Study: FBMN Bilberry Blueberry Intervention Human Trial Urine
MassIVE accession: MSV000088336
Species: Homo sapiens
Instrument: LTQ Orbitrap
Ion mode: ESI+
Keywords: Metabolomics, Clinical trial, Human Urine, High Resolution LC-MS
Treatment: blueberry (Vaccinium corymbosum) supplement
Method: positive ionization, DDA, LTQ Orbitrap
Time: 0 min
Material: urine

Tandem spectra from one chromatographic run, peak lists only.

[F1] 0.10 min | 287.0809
68.089: 2
70.921: 3
71.058: 2
124.051: 2
127.892: 2
128.046: 3
143.024: 5
151.150: 2
177.067: 100
179.848: 3
193.193: 4
193.250: 4
243.845: 3
263.869: 2

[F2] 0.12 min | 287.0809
70.921: 4
94.954: 3
136.053: 2
143.018: 5
156.962: 3
168.123: 4
177.067: 100
228.943: 2
277.060: 3
282.903: 2

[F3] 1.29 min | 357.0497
114.066: 100
143.030: 18
168.125: 10
170.975: 8
187.107: 36
229.155: 45
262.724: 8
277.091: 10
298.139: 8
319.660: 12
340.185: 27
341.308: 50
341.420: 8
343.115: 17
353.193: 8

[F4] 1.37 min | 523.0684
143.031: 10
143.042: 11
152.145: 7
170.976: 7
182.081: 42
277.008: 7
319.682: 7
319.855: 7
332.935: 7
341.273: 44
343.111: 14
348.927: 9
353.201: 9
363.154: 9
443.111: 100
466.933: 8
467.013: 26
474.922: 11

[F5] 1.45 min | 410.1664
143.033: 10
168.128: 6
173.072: 6
191.769: 11
235.117: 8
253.128: 14
281.866: 6
295.103: 100
319.697: 7
319.833: 7
335.036: 27
340.928: 5
341.256: 43
343.115: 12
346.240: 5
348.910: 6
353.211: 7
392.156: 88

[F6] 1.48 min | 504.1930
143.024: 14
156.970: 7
170.973: 6
265.026: 6
271.093: 21
319.803: 6
319.879: 6
341.146: 8
341.253: 42
341.354: 8
343.106: 15
348.925: 9
371.118: 13
383.830: 7
389.129: 100
466.999: 22
474.916: 11
486.182: 8

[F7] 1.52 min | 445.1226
143.018: 13
168.126: 6
187.210: 8
190.800: 6
240.866: 6
248.313: 7
250.113: 7
307.669: 10
319.719: 9
319.914: 7
341.117: 13
341.237: 51
341.275: 15
341.347: 7
343.111: 16
348.913: 9
353.192: 7
429.088: 100

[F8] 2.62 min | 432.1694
143.022: 10
186.105: 36
193.206: 5
193.224: 10
193.243: 13
230.095: 100
262.713: 11
319.384: 5
319.926: 7
322.922: 6
341.181: 7
341.286: 34
341.335: 11
341.391: 6
343.136: 10
348.871: 7
353.182: 6
388.180: 17

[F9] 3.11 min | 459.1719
143.013: 9
143.025: 11
170.959: 5
193.199: 9
193.218: 14
194.026: 29
197.092: 44
262.711: 10
270.236: 5
283.075: 50
298.141: 8
319.704: 5
326.134: 100
341.267: 11
341.320: 35
343.133: 10
381.449: 5
441.162: 20

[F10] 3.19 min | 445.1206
143.027: 11
170.959: 7
193.177: 11
193.197: 13
193.234: 10
198.834: 5
240.945: 5
262.708: 11
278.887: 7
307.667: 7
341.017: 14
341.321: 38
343.129: 14
348.894: 8
361.676: 6
381.234: 6
427.174: 16
429.088: 100

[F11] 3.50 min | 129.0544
54.127: 32
54.130: 30
54.139: 45
54.141: 48
54.149: 30
54.157: 43
54.161: 52
54.176: 24
54.187: 28
54.191: 27
54.202: 30
54.214: 27
69.537: 30
69.561: 29
69.566: 31
84.044: 100
85.329: 27

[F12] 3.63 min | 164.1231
51.898: 2
122.026: 5
133.084: 6
134.090: 12
135.097: 3
136.106: 75
137.112: 100
143.015: 5
145.084: 13
146.090: 17
156.958: 2
162.088: 3

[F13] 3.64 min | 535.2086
191.089: 7
192.095: 26
193.101: 11
210.128: 100
341.297: 5
467.039: 2

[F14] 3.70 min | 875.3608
262.706: 9
341.193: 11
341.292: 27
341.329: 26
343.126: 15
366.139: 41
422.212: 100
467.032: 25
474.882: 14
572.020: 12
572.118: 21
584.266: 85
657.234: 76
672.525: 29
683.832: 10
854.332: 17
854.503: 25
854.677: 26

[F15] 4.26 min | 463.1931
143.032: 7
168.130: 5
191.104: 33
191.768: 4
193.039: 3
193.116: 6
193.138: 6
193.160: 4
193.191: 8
243.297: 3
262.704: 7
287.161: 100
292.927: 3
319.174: 3
319.337: 3
341.250: 3
341.361: 20
343.123: 6

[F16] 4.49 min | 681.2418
193.081: 3
193.105: 3
193.123: 4
193.159: 6
193.213: 4
193.234: 4
262.705: 4
341.193: 3
341.299: 16
343.125: 4
353.217: 4
384.190: 3
467.032: 9
474.880: 4
480.747: 5
560.223: 100
572.091: 5
672.528: 10

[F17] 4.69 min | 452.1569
143.029: 8
181.086: 8
193.096: 5
193.115: 8
193.155: 6
193.191: 6
193.217: 4
193.234: 4
199.096: 7
259.100: 52
262.704: 7
276.126: 100
307.669: 4
319.336: 5
341.330: 20
343.123: 6
353.192: 4
434.138: 14

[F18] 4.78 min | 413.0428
143.013: 6
168.141: 3
193.110: 4
193.128: 5
193.162: 6
193.187: 5
193.222: 3
193.243: 6
251.994: 3
262.720: 6
315.660: 3
319.357: 4
325.063: 100
341.053: 3
341.274: 21
343.144: 6
348.907: 4
369.052: 9

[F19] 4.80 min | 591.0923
193.153: 11
193.190: 12
193.221: 11
193.233: 11
262.704: 12
341.286: 42
343.122: 13
410.066: 17
437.094: 30
455.091: 18
467.028: 22
474.933: 12
503.164: 23
529.140: 17
547.151: 32
572.100: 24
573.139: 100
574.124: 22

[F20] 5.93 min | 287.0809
70.921: 4
71.017: 2
76.920: 3
76.927: 2
143.032: 5
149.918: 2
168.133: 3
175.189: 2
176.959: 2
177.067: 100
185.118: 4
191.101: 2
193.213: 9
262.705: 6
269.139: 13

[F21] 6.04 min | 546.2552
143.027: 17
193.134: 12
193.155: 13
193.175: 13
193.193: 13
193.215: 13
262.721: 15
293.112: 100
341.198: 10
341.256: 10
341.303: 56
343.163: 57
346.139: 17
348.875: 9
353.183: 11
467.058: 33
471.224: 10
474.863: 11

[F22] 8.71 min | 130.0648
51.893: 8
51.897: 7
69.024: 6
84.044: 100
115.020: 5

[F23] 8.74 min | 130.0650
54.102: 29
54.105: 38
54.111: 23
54.113: 33
54.117: 46
54.123: 27
54.128: 41
54.138: 22
54.141: 46
54.162: 32
54.183: 25
54.195: 24
69.509: 31
69.541: 22
69.571: 22
84.044: 100
85.343: 21

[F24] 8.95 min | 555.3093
143.011: 7
189.164: 32
193.007: 8
193.082: 8
193.128: 7
193.171: 7
203.179: 33
213.164: 12
231.174: 22
249.185: 7
262.712: 8
333.206: 86
341.350: 24
343.137: 9
378.264: 100
394.295: 50
426.267: 54
467.040: 13

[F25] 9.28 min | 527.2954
143.026: 9
193.033: 8
193.069: 11
193.128: 6
193.147: 6
193.167: 9
193.188: 6
255.210: 29
262.720: 9
273.221: 100
341.371: 29
343.145: 7
351.259: 7
431.242: 21
449.250: 16
467.058: 13
474.922: 8
509.282: 35

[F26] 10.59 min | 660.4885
192.950: 10
192.978: 13
192.996: 11
193.013: 14
193.067: 15
193.128: 14
193.208: 14
250.302: 9
262.704: 14
319.146: 10
341.410: 54
343.123: 18
353.146: 10
467.027: 27
572.057: 28
625.507: 9
625.780: 9
643.461: 100

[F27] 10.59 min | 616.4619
192.964: 4
192.981: 6
193.017: 4
193.062: 5
193.082: 4
193.123: 4
193.173: 6
229.215: 4
262.720: 5
341.354: 4
341.400: 18
343.142: 5
348.914: 3
459.280: 8
467.054: 10
474.900: 4
572.056: 12
599.436: 100

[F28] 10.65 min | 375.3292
143.025: 8
156.969: 7
192.981: 7
192.996: 9
193.033: 8
193.059: 6
193.112: 7
193.144: 16
193.184: 8
193.206: 6
193.227: 11
211.206: 21
262.711: 8
313.237: 100
341.274: 7
341.385: 36
343.130: 8
348.912: 6

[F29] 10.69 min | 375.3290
98.039: 5
129.171: 6
143.015: 12
192.979: 5
192.998: 9
193.021: 10
193.038: 12
193.067: 6
193.095: 12
193.117: 6
193.154: 12
193.233: 10
211.205: 27
262.714: 9
313.237: 100
319.030: 6
319.195: 8
343.130: 11

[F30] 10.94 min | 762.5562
212.930: 7
262.711: 15
319.077: 13
319.158: 8
341.368: 55
343.131: 16
383.865: 10
397.232: 7
467.045: 30
474.920: 13
506.051: 8
530.501: 7
572.075: 38
591.362: 9
625.448: 8
672.541: 36
683.875: 8
745.530: 100

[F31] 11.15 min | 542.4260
143.014: 13
173.046: 12
192.946: 9
192.969: 10
193.010: 11
193.053: 17
193.119: 10
193.143: 9
193.197: 12
193.225: 8
262.720: 15
341.404: 42
343.145: 12
353.156: 20
467.058: 22
474.917: 11
480.683: 31
525.399: 100

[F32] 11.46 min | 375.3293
129.169: 11
143.014: 12
192.932: 10
192.952: 15
192.990: 11
193.008: 9
193.034: 13
193.094: 10
193.145: 18
193.223: 12
211.205: 29
262.714: 11
313.237: 100
319.078: 8
319.283: 8
341.368: 9
343.133: 14
348.929: 9

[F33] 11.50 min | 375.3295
143.017: 15
168.127: 8
193.022: 8
193.046: 15
193.067: 10
193.075: 9
193.094: 9
193.147: 11
193.192: 6
193.226: 12
211.205: 20
250.297: 6
281.854: 6
313.237: 100
319.080: 9
319.294: 7
341.418: 43
343.110: 10

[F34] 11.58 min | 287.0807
70.921: 10
129.157: 9
129.168: 10
143.017: 22
177.067: 100
192.968: 15
193.003: 13
193.047: 15
193.105: 18
193.183: 19
262.707: 13
